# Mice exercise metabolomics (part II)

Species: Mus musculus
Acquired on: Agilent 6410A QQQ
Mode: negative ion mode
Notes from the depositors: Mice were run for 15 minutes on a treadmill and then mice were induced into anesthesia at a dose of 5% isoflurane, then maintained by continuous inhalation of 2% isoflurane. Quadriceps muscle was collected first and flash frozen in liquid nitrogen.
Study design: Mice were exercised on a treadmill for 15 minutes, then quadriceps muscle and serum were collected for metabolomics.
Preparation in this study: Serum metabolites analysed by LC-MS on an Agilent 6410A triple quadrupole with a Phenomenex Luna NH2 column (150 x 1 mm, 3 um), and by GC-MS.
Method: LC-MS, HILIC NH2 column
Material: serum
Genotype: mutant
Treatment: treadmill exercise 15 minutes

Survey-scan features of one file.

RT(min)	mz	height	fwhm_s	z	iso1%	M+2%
9.63	332.918	8.4e2	10	-	-	-
9.67	202.054	3.6e3	9	-	-	-
9.67	137.036	1.2e3	16	-	-	-
9.67	217.120	1.2e3	16	-	-	-
9.67	593.870	9.1e2	8	2	67	-
9.68	300.041	1.9e3	9	-	-	-
9.68	308.088	9.8e2	15	-	-	-
9.70	418.091	9.9e2	12	-	-	-
9.70	521.151	8.5e2	9	-	-	-
9.72	134.895	3.5e3	89	-	-	-
9.72	405.071	3.5e3	9	1	25	-
9.72	419.086	3.0e3	9	1	26	-
9.72	192.999	2.2e3	13	-	-	-
9.72	113.037	2.0e3	22	-	-	-
9.72	160.843	1.4e3	48	-	-	-
9.72	535.169	8.3e2	10	-	-	-
9.73	205.019	2.1e3	14	-	-	-
9.73	289.987	1.1e3	15	-	-	-
9.73	194.991	8.9e2	8	-	-	-
9.73	252.969	8.6e2	9	-	-	-
9.73	280.979	8.5e2	12	-	-	-
9.73	241.220	8.1e2	15	-	-	-
9.75	180.990	8.7e2	24	-	-	-
9.78	223.013	2.4e3	24	-	-	-
9.78	212.021	2.0e3	23	-	-	-
9.78	269.980	1.8e3	18	-	-	-
9.78	287.990	1.3e3	12	-	-	-
9.78	193.050	1.3e3	10	-	-	-
9.83	92.929	7.9e2	18	-	-	-
9.87	130.992	1.2e3	41	-	-	-
9.87	181.966	1.1e3	11	-	-	-
9.92	197.808	2.8e3	45	-	-	-
9.93	146.984	3.4e3	14	-	-	-
9.93	188.169	9.8e2	20	-	-	-
9.95	217.013	1.7e3	16	-	-	-
9.97	295.035	1.6e3	15	-	-	-
9.98	301.096	1.8e3	18	1	27	-
9.98	202.047	1.4e3	16	-	-	-
9.98	476.155	9.7e2	10	-	-	-
9.98	116.026	9.7e2	22	-	-	-
9.98	314.054	8.0e2	9	-	-	-
10.00	433.124	1.5e3	11	1	30	-
10.00	373.000	9.9e2	11	-	-	-
10.02	315.046	2.6e3	25	-	-	-
10.02	910.034	7.9e2	7	-	-	-
10.05	364.130	1.6e3	18	-	-	-
10.07	367.104	1.6e3	10	-	-	-
10.08	171.028	2.6e3	23	-	-	-
10.08	277.087	1.3e3	16	-	-	-
10.08	167.103	1.2e3	21	-	-	-
10.08	167.015	1.0e3	8	-	-	-
10.10	178.099	2.0e3	22	-	-	-
10.10	58.031	7.9e2	14	-	-	-
10.12	151.052	2.4e3	17	-	-	-
10.13	275.093	3.2e3	18	-	-	-
10.13	1041.404	2.0e3	13	1	51	29
10.13	519.197	1.6e3	10	-	-	-
10.13	648.216	1.3e3	18	1	37	-
10.13	137.037	9.5e2	11	-	-	-
10.13	839.253	8.8e2	19	-	-	-
10.15	905.338	2.3e3	17	1	52	-
10.15	577.150	1.3e3	23	1	29	-
10.15	504.224	9.4e2	16	-	-	-
10.17	199.037	1.2e3	9	-	-	-
10.17	258.080	8.6e2	8	-	-	-
10.18	821.282	3.6e3	20	1	39	-
10.18	197.806	1.7e3	6	-	-	-
10.18	837.255	1.3e3	17	-	-	-
10.18	321.054	8.0e2	12	-	-	-
10.20	300.074	2.3e3	22	-	-	-
10.20	1083.386	1.5e3	16	1	39	43
10.22	575.152	2.9e3	22	-	-	-
10.22	160.062	2.5e3	9	-	-	-
10.22	633.111	9.0e2	16	-	-	-
10.23	323.098	3.0e3	19	-	-	-
10.23	823.282	1.7e3	18	-	-	-
10.23	208.072	1.2e3	8	-	-	-
10.25	324.097	9.2e2	33	-	-	-
10.27	617.136	3.2e3	17	1	25	73
10.27	879.237	1.3e3	14	1	36	62
10.28	284.270	7.8e2	28	-	-	-
10.30	677.094	1.6e3	13	-	-	-
10.30	371.006	1.4e3	32	-	-	-
10.30	301.091	1.2e3	12	-	-	-
10.30	665.213	1.2e3	18	1	31	-
10.30	288.989	9.3e2	15	-	-	-
10.30	675.094	9.1e2	19	1	43	-
10.32	205.020	1.3e3	31	-	-	-
10.32	216.091	8.4e2	9	-	-	-
10.33	319.058	2.1e3	29	-	-	-
10.33	322.085	1.6e3	12	-	-	-
10.33	359.039	1.2e3	17	-	-	-
10.35	146.084	3.5e3	11	1	15	-
10.35	160.845	1.2e3	7	-	-	-
10.35	222.019	8.4e2	10	-	-	-
10.37	88.043	1.3e3	9	-	-	-
10.37	373.006	8.5e2	18	-	-	-
10.37	332.103	8.2e2	6	-	-	-
10.38	412.992	2.8e3	28	-	-	-
10.38	438.163	1.3e3	14	-	-	-
10.38	276.063	1.3e3	11	-	-	-
10.38	208.939	7.8e2	7	-	-	-
10.40	414.989	2.7e3	25	1	15	-
10.40	458.226	2.3e3	13	1	27	-
10.40	356.033	1.3e3	25	-	-	-
10.42	176.986	1.6e3	6	-	-	-
10.42	377.015	1.2e3	32	-	-	-
10.43	472.945	1.2e3	14	-	-	-
10.43	430.965	1.0e3	24	-	-	-
10.45	285.102	1.9e3	30	-	-	-
10.45	298.990	1.4e3	13	-	-	-
10.45	216.094	1.3e3	8	-	-	-
10.45	116.968	1.2e3	13	-	-	-
10.45	233.002	8.5e2	26	-	-	-
10.47	248.044	1.1e3	23	-	-	-
10.47	470.948	1.0e3	31	-	-	-
10.47	345.088	9.7e2	14	-	-	-
10.47	413.076	9.7e2	8	-	-	-
10.47	130.991	9.6e2	5	-	-	-
10.48	383.115	2.3e3	13	1	23	-
10.48	288.986	1.6e3	21	-	-	-
10.48	129.036	1.1e3	9	-	-	-
10.48	129.092	8.6e2	45	-	-	-
10.50	230.987	9.3e2	33	-	-	-
10.50	474.946	7.8e2	17	-	-	-
10.52	419.085	8.5e2	19	-	-	-
10.53	309.111	1.9e3	5	-	-	-
10.53	199.805	1.5e3	52	-	-	-
10.53	472.950	1.2e3	11	-	-	-
10.53	434.974	7.8e2	26	-	-	-
10.55	171.139	1.6e3	37	-	-	-
10.55	198.893	1.0e3	5	-	-	-
10.55	121.031	8.3e2	74	-	-	-
10.55	177.038	7.8e2	27	-	-	-
10.57	270.977	2.0e3	20	-	-	-
10.57	274.057	1.5e3	10	-	-	-
10.58	216.100	2.1e3	12	-	-	-
10.58	232.925	1.7e3	17	-	-	-
10.60	145.063	8.5e2	34	-	-	-
10.62	181.026	1.6e3	6	-	-	-
10.62	241.123	9.2e2	10	-	-	-
10.62	252.066	8.1e2	8	-	-	-
10.63	181.021	1.8e3	30	-	-	-
10.65	116.970	2.3e3	33	-	-	-
10.65	274.054	1.7e3	24	-	-	-
10.65	276.053	7.8e2	14	-	-	-
10.67	256.851	1.3e3	9	-	-	-
10.68	176.047	1.4e3	48	-	-	-
10.68	286.914	1.4e3	15	-	-	-
10.68	171.028	1.2e3	13	-	-	-
10.68	325.021	9.3e2	23	-	-	-
10.68	417.069	7.8e2	37	-	-	-
10.70	230.986	9.5e2	40	-	-	-
10.70	252.068	8.4e2	13	-	-	-
10.70	145.060	8.0e2	8	-	-	-
10.72	185.023	1.5e3	10	-	-	-
10.73	149.043	1.2e3	11	-	-	-
10.73	199.171	8.1e2	91	-	-	-
10.75	92.929	3.3e3	37	-	-	-
10.75	94.926	2.3e3	34	-	-	-
10.75	122.969	1.1e3	31	-	-	-
10.77	261.057	1.3e3	5	-	-	-
10.77	345.091	1.2e3	38	-	-	-
10.78	249.037	3.4e3	40	1	16	-
10.78	248.047	1.1e3	15	-	-	-
10.78	235.181	9.6e2	41	-	-	-
10.78	238.889	7.9e2	11	-	-	-
10.80	198.893	1.6e3	21	-	-	-
10.80	200.891	1.0e3	28	-	-	-
10.82	172.959	3.0e3	38	-	-	-
10.82	208.936	2.5e3	27	-	-	-
10.82	188.940	9.5e2	30	-	-	-
10.82	118.969	7.9e2	22	-	-	-
10.83	150.888	1.7e3	34	-	-	-
10.83	152.939	1.6e3	76	-	-	-
10.83	258.848	1.1e3	32	-	-	-
10.83	227.202	9.3e2	40	-	-	-
10.83	233.053	8.0e2	11	-	-	-
10.85	469.101	1.2e3	19	-	-	-
10.85	132.921	1.0e3	41	-	-	-
10.85	127.002	8.0e2	36	-	-	-
10.87	152.884	1.9e3	32	-	-	-
10.87	286.911	1.1e3	11	-	-	-
10.87	180.928	9.2e2	11	-	-	-
10.87	198.966	8.6e2	8	-	-	-
10.88	271.158	8.5e2	7	-	-	-
10.88	180.925	7.8e2	14	-	-	-
10.90	171.139	1.4e3	88	-	-	-
10.90	307.111	1.3e3	6	-	-	-
10.90	268.802	1.2e3	28	-	-	-
10.90	210.933	1.1e3	24	-	-	-
10.90	266.806	8.2e2	23	-	-	-
10.92	176.984	2.9e3	72	-	-	-
10.92	261.064	1.6e3	6	-	-	-
10.92	238.885	8.6e2	24	-	-	-
10.93	162.840	1.5e3	41	-	-	-
10.93	299.069	1.4e3	6	-	-	-
10.93	181.012	1.2e3	5	-	-	-
10.95	173.105	3.1e3	52	-	-	-
10.95	240.115	2.5e3	7	-	-	-
10.95	255.110	1.3e3	12	-	-	-
11.00	398.975	3.3e3	27	1	14	-
11.00	342.019	1.4e3	25	-	-	-
11.00	420.955	8.5e2	12	-	-	-
11.00	384.981	7.9e2	4	-	-	-
11.02	456.933	1.1e3	27	-	-	-
11.02	142.020	1.0e3	72	-	-	-
11.02	488.215	8.4e2	7	-	-	-
11.03	458.930	1.8e3	24	-	-	-
11.03	364.996	1.7e3	20	-	-	-
11.03	345.083	1.1e3	29	-	-	-
11.05	649.061	2.3e3	18	-	-	-
11.05	487.205	2.2e3	16	-	-	-
11.05	327.021	1.7e3	22	-	-	-
11.05	182.112	1.5e3	17	-	-	-
11.05	372.098	9.7e2	10	-	-	-
11.05	293.089	9.6e2	8	-	-	-
11.07	248.083	2.5e3	16	-	-	-
11.07	127.052	1.5e3	15	-	-	-
11.07	263.056	1.3e3	33	-	-	-
11.07	707.018	1.2e3	22	-	-	-
11.07	240.037	1.1e3	14	-	-	-
11.07	651.053	1.0e3	8	-	-	-
11.08	283.265	2.9e3	68	1	27	-
11.08	495.170	2.8e3	9	1	19	-
11.08	269.064	2.6e3	18	-	-	-
11.08	299.035	2.2e3	15	-	-	-
11.08	1027.325	2.0e3	9	1	56	38
11.08	547.123	1.9e3	13	-	-	-
11.08	137.035	1.5e3	19	-	-	-
11.08	897.150	1.3e3	12	-	-	-
11.08	795.212	1.3e3	10	-	-	-
11.08	605.088	1.1e3	16	-	-	-
11.08	782.230	1.0e3	7	-	-	-
11.08	593.100	9.2e2	13	-	-	-
11.08	611.086	8.2e2	14	-	-	-
11.10	489.162	3.1e3	12	1	29	16
11.10	837.194	2.9e3	12	1	31	67
11.10	969.365	2.5e3	9	1	46	-
11.10	362.998	2.3e3	20	-	-	-
11.10	553.128	1.5e3	13	-	-	-
11.10	163.099	1.5e3	13	-	-	-
11.10	737.249	1.1e3	10	1	46	-
11.10	174.064	1.0e3	25	-	-	-
11.10	218.055	9.5e2	13	-	-	-
11.10	365.052	8.3e2	9	-	-	-
11.10	414.952	8.1e2	8	-	-	-
11.12	329.086	2.0e3	19	-	-	-
11.12	176.046	1.7e3	38	-	-	-
11.12	164.085	1.4e3	14	-	-	-
11.12	605.080	1.2e3	11	-	-	-
11.12	895.152	1.1e3	13	-	-	-
11.12	1085.277	9.5e2	11	1	59	69
11.12	705.022	9.0e2	19	-	-	-
11.12	301.028	8.9e2	4	-	-	-
11.12	549.120	8.4e2	16	-	-	-
11.13	400.972	3.5e3	26	-	-	-
11.13	647.063	2.4e3	17	-	-	-
11.13	607.079	9.0e2	13	-	-	-
11.13	517.151	7.9e2	6	-	-	-
11.15	402.969	1.4e3	15	-	-	-
11.15	208.073	1.2e3	37	-	-	-
11.18	451.092	1.5e3	41	-	-	-
11.18	155.066	1.2e3	11	-	-	-
11.18	181.009	1.1e3	7	-	-	-
11.18	422.955	9.4e2	24	-	-	-
11.20	420.959	8.0e2	8	-	-	-
11.22	460.927	8.3e2	27	-	-	-
11.23	240.117	9.0e2	24	-	-	-
11.25	283.265	2.6e3	74	-	-	-
11.27	179.056	1.1e3	20	-	-	-
11.28	131.083	8.9e2	44	-	-	-
11.30	402.968	8.5e2	6	-	-	-
11.33	198.893	1.2e3	38	-	-	-
11.35	469.101	1.7e3	29	-	-	-
11.35	181.003	9.1e2	8	-	-	-
11.37	172.961	2.5e3	11	-	-	-
11.37	339.035	7.9e2	20	-	-	-
11.38	235.181	8.6e2	17	-	-	-
11.40	92.929	2.4e3	58	-	-	-
11.40	307.101	1.3e3	13	-	-	-
11.41	267.110	7.8e2	18	-	-	-
11.43	274.053	1.8e3	22	-	-	-
11.43	152.884	1.4e3	25	-	-	-
11.46	297.073	1.1e3	19	-	-	-
11.51	193.058	1.3e3	14	-	-	-
11.53	157.122	1.8e3	13	-	-	-
11.53	94.926	1.5e3	47	-	-	-
11.53	325.022	1.2e3	12	-	-	-
11.53	132.922	8.5e2	26	-	-	-
11.55	232.927	2.7e3	8	-	-	-
11.55	115.076	9.4e2	9	-	-	-
11.58	345.213	9.0e2	8	-	-	-
11.58	122.967	8.9e2	5	-	-	-
11.58	250.984	8.1e2	11	-	-	-
11.61	193.054	1.3e3	43	-	-	-
11.61	150.887	1.3e3	51	-	-	-
11.66	325.021	1.6e3	10	-	-	-
11.66	1025.295	7.8e2	9	-	-	-
11.70	132.919	8.6e2	18	-	-	-
11.71	165.041	1.4e3	12	-	-	-
11.71	417.073	8.5e2	72	-	-	-
11.75	331.110	8.1e2	9	-	-	-
11.75	191.062	7.9e2	7	-	-	-
11.76	316.067	8.7e2	34	-	-	-
11.80	261.058	2.2e3	30	-	-	-
11.80	297.070	8.1e2	24	-	-	-
11.83	723.497	1.2e3	17	1	69	-
11.86	149.046	2.5e3	10	-	-	-
11.86	195.051	2.5e3	6	-	-	-
11.86	194.910	1.1e3	23	-	-	-
11.86	256.234	8.3e2	8	-	-	-
11.88	719.466	2.3e3	13	1	56	-
11.88	154.947	2.0e3	70	-	-	-
11.88	248.043	1.5e3	18	-	-	-
11.88	230.989	8.2e2	16	-	-	-
11.91	134.896	3.4e3	135	-	-	-
11.91	234.926	9.0e2	14	-	-	-
11.93	176.983	1.3e3	29	-	-	-
11.93	345.088	1.3e3	18	-	-	-
11.93	585.326	9.1e2	13	-	-	-
11.93	487.282	8.6e2	17	-	-	-
11.95	398.128	9.6e2	7	-	-	-
11.95	172.833	9.4e2	29	-	-	-
11.95	233.924	8.0e2	6	-	-	-
11.96	288.910	1.8e3	51	-	-	-
11.98	210.933	3.5e3	40	-	-	-
11.98	699.494	1.1e3	13	-	-	-
12.01	162.840	2.2e3	70	-	-	-
12.01	331.109	9.0e2	5	-	-	-
12.03	165.041	1.5e3	12	-	-	-
12.03	194.906	1.3e3	12	-	-	-
12.03	233.928	9.9e2	9	-	-	-
12.03	806.988	8.6e2	53	-	-	-
12.05	683.476	2.6e3	10	1	33	-
12.05	166.021	1.0e3	13	-	-	-
12.06	339.038	1.3e3	31	-	-	-
12.08	248.047	1.5e3	32	-	-	-
12.08	250.041	8.0e2	31	-	-	-
12.10	327.024	9.7e2	9	-	-	-
12.10	331.111	8.4e2	5	-	-	-
12.10	171.137	8.2e2	12	-	-	-
12.11	285.101	1.5e3	22	-	-	-
12.11	234.923	1.1e3	36	-	-	-
12.13	699.485	9.6e2	7	-	-	-
12.15	195.812	3.6e3	74	-	-	-
12.15	674.484	1.4e3	14	1	44	-
12.15	209.935	1.0e3	40	-	-	-
12.16	695.469	9.3e2	19	-	-	-
12.16	487.288	8.9e2	7	-	-	-
12.16	136.936	8.2e2	43	-	-	-
12.16	880.021	8.2e2	41	-	-	-
12.18	672.469	8.0e2	11	-	-	-
12.20	673.480	3.5e3	16	-	-	-
12.25	172.832	8.9e2	16	-	-	-
12.26	261.057	2.5e3	33	-	-	-
12.26	239.116	1.2e3	12	-	-	-
12.26	234.921	9.3e2	12	-	-	-
12.26	164.836	8.8e2	15	-	-	-
12.30	308.099	2.3e3	10	-	-	-
12.30	199.805	2.3e3	70	-	-	-
12.30	157.126	2.0e3	7	-	-	-
12.30	287.913	8.1e2	29	-	-	-
12.31	232.998	8.5e2	15	-	-	-
12.33	210.931	2.7e3	8	1	12	-
12.33	341.031	9.5e2	17	-	-	-
12.35	647.465	2.6e3	16	1	43	13
12.35	274.054	2.4e3	57	-	-	-
12.35	250.982	1.4e3	28	-	-	-
12.35	136.891	9.3e2	7	-	-	-
12.36	160.843	2.6e3	72	-	-	-
12.36	256.237	1.2e3	80	-	-	-
12.36	194.907	1.0e3	13	-	-	-
12.36	330.079	9.9e2	25	-	-	-
12.36	258.921	9.3e2	42	-	-	-
12.38	339.035	1.7e3	26	-	-	-
12.38	263.054	1.5e3	61	-	-	-
12.38	327.018	1.4e3	25	-	-	-
12.38	276.051	1.2e3	35	-	-	-
12.40	115.077	1.2e3	61	-	-	-
12.40	291.095	1.0e3	11	-	-	-
12.41	326.063	2.7e3	10	-	-	-
12.43	347.098	9.2e2	14	-	-	-
12.43	711.469	8.6e2	11	1	72	-
12.45	195.819	2.7e3	6	-	-	-
12.45	170.841	1.2e3	5	-	-	-
12.45	328.063	1.1e3	9	-	-	-
12.45	136.896	1.1e3	10	-	-	-
12.45	256.245	1.0e3	6	-	-	-
12.45	124.015	9.6e2	4	-	-	-
12.45	234.931	8.8e2	6	-	-	-
12.45	193.064	8.3e2	6	-	-	-
12.46	288.918	2.3e3	6	-	-	-
12.46	233.931	1.1e3	5	-	-	-
12.46	119.031	7.8e2	6	-	-	-
12.48	199.812	1.9e3	6	-	-	-
12.48	59.020	1.7e3	6	-	-	-
12.48	92.934	1.1e3	6	-	-	-
12.48	316.073	9.8e2	8	-	-	-
12.48	271.165	8.8e2	8	-	-	-
